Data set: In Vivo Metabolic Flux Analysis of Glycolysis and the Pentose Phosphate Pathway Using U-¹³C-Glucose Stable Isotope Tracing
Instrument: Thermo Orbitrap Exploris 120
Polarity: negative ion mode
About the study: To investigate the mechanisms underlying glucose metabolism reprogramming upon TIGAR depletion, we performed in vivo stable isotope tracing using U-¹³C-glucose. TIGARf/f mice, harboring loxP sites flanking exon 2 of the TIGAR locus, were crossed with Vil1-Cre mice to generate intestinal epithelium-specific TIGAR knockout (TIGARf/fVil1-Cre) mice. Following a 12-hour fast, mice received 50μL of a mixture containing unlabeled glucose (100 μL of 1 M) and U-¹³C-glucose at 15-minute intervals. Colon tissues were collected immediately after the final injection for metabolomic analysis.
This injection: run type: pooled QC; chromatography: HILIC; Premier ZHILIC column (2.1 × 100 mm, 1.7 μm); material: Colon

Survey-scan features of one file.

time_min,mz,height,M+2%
3.87,364.092,1.1e5,-
3.87,159.077,8.6e4,-
3.87,299.087,3.9e4,-
3.87,300.967,3.3e4,-
3.88,294.068,2.8e5,-
3.88,208.119,1.4e5,-
3.88,194.055,1.2e5,-
3.89,172.958,4.8e4,-
3.90,383.115,4.9e4,-
3.90,209.004,2.4e5,-
3.90,198.975,7.9e4,-
3.90,283.028,6.9e4,-
3.90,155.032,6.6e4,-
3.91,201.071,2.3e5,-
3.91,373.011,1.9e5,-
3.91,280.979,1.9e5,-
3.91,171.027,1.4e5,-
3.91,203.074,7.6e4,-
3.91,282.976,6.0e4,-
3.91,200.972,3.8e4,-
3.92,299.006,5.4e4,-
3.92,206.005,4.0e4,-
3.92,210.000,3.4e4,-
3.93,364.979,4.0e4,-
3.93,362.981,8.2e4,-
3.93,263.012,7.7e4,-
3.93,201.051,4.0e4,-
3.94,211.001,8.9e4,-
3.94,156.028,6.6e4,-
3.94,222.795,3.4e4,-
3.94,261.059,2.9e4,-
3.95,307.067,1.2e5,-
3.95,342.112,4.5e4,-
3.95,381.009,2.9e4,-
3.96,265.047,2.9e5,-
3.96,271.103,6.3e4,-
3.97,378.104,2.9e5,-
3.97,252.066,2.0e5,-
3.97,345.016,6.3e4,-
3.97,179.997,6.1e4,-
3.97,320.096,3.3e4,-
3.97,337.236,3.1e4,-
3.97,215.065,3.0e4,-
3.97,390.001,3.6e4,-
3.98,213.049,3.7e4,-
3.99,245.043,9.1e4,-
4.00,225.994,9.7e4,-
4.00,194.989,4.0e4,-
4.00,375.179,3.7e4,-
4.01,341.109,2.8e5,-
4.01,335.148,9.0e4,-
4.01,217.033,6.5e4,-
4.01,307.998,5.3e4,-
4.01,263.032,3.6e4,-
4.01,230.065,9.1e4,-
4.01,205.083,4.2e4,-
4.01,322.069,4.0e4,-
4.01,303.034,3.4e4,-
4.01,176.010,2.7e4,-
4.02,208.119,2.4e5,-
4.02,235.974,2.0e5,-
4.02,354.022,1.3e5,-
4.02,276.070,1.2e5,-
4.02,272.019,1.1e5,-
4.02,159.002,9.9e4,-
4.02,192.011,4.2e4,-
4.02,266.006,4.1e4,-
4.02,235.121,4.0e4,-
4.02,265.075,3.5e4,-
4.02,338.122,3.0e4,-
4.02,281.139,2.9e4,-
4.02,313.114,2.9e4,-
4.02,164.093,2.7e4,-
4.03,209.155,1.8e5,-
4.03,194.964,1.6e5,-
4.03,205.003,1.2e5,-
4.03,178.984,1.2e5,-
4.03,253.145,1.2e5,7
4.03,266.032,1.1e5,-
4.03,220.026,8.7e4,-
4.03,255.009,8.3e4,-
4.03,222.030,7.0e4,-
4.03,219.042,5.9e4,-
4.03,269.139,5.2e4,-
4.03,166.984,4.9e4,-
4.03,323.044,4.3e4,-
4.03,254.140,3.8e4,-
4.03,384.147,3.7e4,-
4.03,191.984,2.6e4,-
4.04,196.994,2.2e5,-
4.04,298.130,1.2e5,-
4.04,366.071,9.1e4,-
4.04,242.034,6.3e4,-
4.04,192.955,5.1e4,-
4.04,348.061,4.9e4,-
4.04,222.953,3.5e4,-
4.05,282.029,1.0e5,-
4.05,242.997,9.8e4,-
4.05,281.045,3.4e4,-
4.06,174.041,2.8e5,-
4.06,207.051,7.6e4,-
4.06,265.148,4.1e4,-
4.07,302.073,6.4e4,-
4.07,352.104,3.2e4,-
4.07,193.087,3.1e4,-
4.07,196.040,3.1e4,-
4.07,365.135,1.6e5,-
4.08,241.093,2.7e5,2
4.08,275.054,9.0e4,36
4.10,242.080,9.2e4,-
4.10,256.961,8.8e4,-
4.11,158.939,2.3e5,-
4.11,264.034,5.6e4,-
4.11,314.930,5.0e4,18
4.11,290.088,3.1e4,-
4.11,328.984,3.0e4,-
4.11,174.955,3.0e4,-
4.12,232.925,2.7e5,-
4.12,236.953,1.4e5,-
4.12,156.944,5.1e4,-
4.12,173.958,4.1e4,-
4.12,234.922,2.8e4,-
4.13,155.947,6.8e4,-
4.13,160.935,4.1e4,-
4.13,233.924,4.0e4,-
4.13,159.939,3.8e4,-
4.14,272.883,1.4e5,-
4.14,195.906,1.3e5,-
4.14,292.891,5.2e4,-
4.14,189.088,4.6e4,-
4.14,273.883,3.3e4,-
4.14,171.078,3.1e4,-
4.14,291.945,3.0e4,-
4.14,198.050,1.1e5,-
4.14,192.911,4.6e4,-
4.14,196.903,4.5e4,-
4.14,176.895,3.5e4,-
4.16,290.945,2.2e5,-
4.16,357.087,3.7e4,-
4.17,203.104,6.7e4,-
4.17,276.943,3.3e4,-
4.19,227.202,3.2e4,-
4.20,270.135,8.3e4,-
4.20,246.981,6.5e4,-
4.20,164.039,3.3e4,-
4.20,266.089,2.6e4,-
4.20,276.070,6.1e4,-
4.20,236.105,4.1e4,-
4.20,261.061,3.8e4,-
4.21,201.026,1.6e5,-
4.21,234.976,1.3e5,-
4.21,293.176,8.3e4,-
4.21,209.030,6.9e4,-
4.21,236.971,5.3e4,-
4.21,211.134,4.4e4,-
4.21,292.067,2.9e4,-
4.21,160.062,2.7e4,-
4.22,228.064,1.5e5,-
4.22,181.048,1.2e5,-
4.22,226.106,5.8e4,-
4.22,156.991,4.2e4,-
4.23,275.054,2.3e5,31
4.23,376.118,7.0e4,-
4.23,302.073,6.3e4,-
4.23,163.061,4.6e4,-
4.23,221.067,3.2e4,-
4.24,154.062,3.2e4,-
4.24,187.109,5.3e4,-
4.25,275.041,1.7e5,-
4.25,189.088,5.0e4,-
4.26,215.033,2.1e5,33
4.26,208.985,1.3e5,-
4.26,178.072,8.7e4,-
4.26,238.031,5.0e4,-
4.26,293.050,4.7e4,-
4.26,254.088,3.2e4,-
4.26,236.005,3.1e4,-
4.26,294.029,2.8e4,-
4.26,272.883,2.7e4,-
4.27,187.097,2.2e5,-
4.27,168.078,1.5e5,-
4.27,171.039,1.4e5,-
4.27,232.014,7.5e4,-
4.27,186.041,6.9e4,-
4.27,226.012,6.0e4,-
4.27,254.015,5.4e4,-
4.27,210.983,4.4e4,-
4.27,159.030,4.0e4,-
4.27,226.039,3.5e4,-
4.27,377.086,3.5e4,-
4.27,317.139,2.6e4,-
4.28,345.087,1.7e5,-
4.28,257.078,1.4e5,-
4.28,249.047,1.4e5,-
4.28,361.013,8.0e4,-
4.28,319.078,5.5e4,-
4.28,331.050,4.3e4,-
4.28,303.081,4.0e4,-
4.28,301.129,3.6e4,-
4.28,286.102,3.1e4,-
